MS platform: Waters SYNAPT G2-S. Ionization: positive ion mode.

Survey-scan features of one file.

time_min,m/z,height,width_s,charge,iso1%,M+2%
4.73,688.159,1.4e2,4,-,-,-
4.73,177.948,9.7e1,8,-,-,-
4.74,768.123,3.0e2,4,-,-,-
4.74,240.985,2.8e2,5,-,-,-
4.74,157.975,1.5e2,5,-,-,-
4.74,101.009,1.4e2,14,-,-,-
4.75,554.098,2.2e2,6,-,-,-
4.75,430.571,1.5e2,4,-,-,-
4.76,508.005,3.2e2,19,-,-,-
4.76,420.087,2.3e2,5,-,-,-
4.77,126.022,1.9e2,16,-,-,-
4.77,154.931,7.7e1,4,-,-,-
4.78,187.144,2.6e2,10,-,-,-
4.78,679.166,7.6e1,3,-,-,-
4.79,150.112,2.9e2,6,-,-,-
4.79,210.111,2.2e2,5,-,-,-
4.79,438.561,2.0e2,18,-,-,-
4.79,125.025,1.3e2,8,-,-,-
4.80,420.083,1.8e2,5,-,-,-
4.81,403.537,2.2e2,4,-,-,-
4.81,156.076,1.3e2,7,-,-,-
4.85,206.138,1.8e2,7,-,-,-
4.85,778.101,1.2e2,6,-,-,-
4.85,125.072,8.9e1,7,-,-,-
4.85,170.128,2.0e2,6,-,-,-
4.85,136.931,1.2e2,11,-,-,-
4.87,142.036,1.4e2,9,-,-,-
4.88,157.974,1.6e2,8,-,-,-
4.89,802.641,3.4e2,7,-,-,-
4.89,301.078,2.3e2,5,-,-,-
4.89,281.101,9.4e1,9,-,-,-
4.89,228.121,9.3e1,9,-,-,-
4.92,838.162,1.3e2,3,-,-,-
4.93,126.022,2.4e2,4,-,-,-
4.94,767.109,2.6e2,4,-,-,-
4.94,130.933,1.5e2,5,-,-,-
4.94,219.055,7.3e1,4,-,-,-
4.95,385.065,1.6e2,7,-,-,-
4.95,429.035,1.5e2,8,-,-,-
4.95,84.996,1.2e2,10,-,-,-
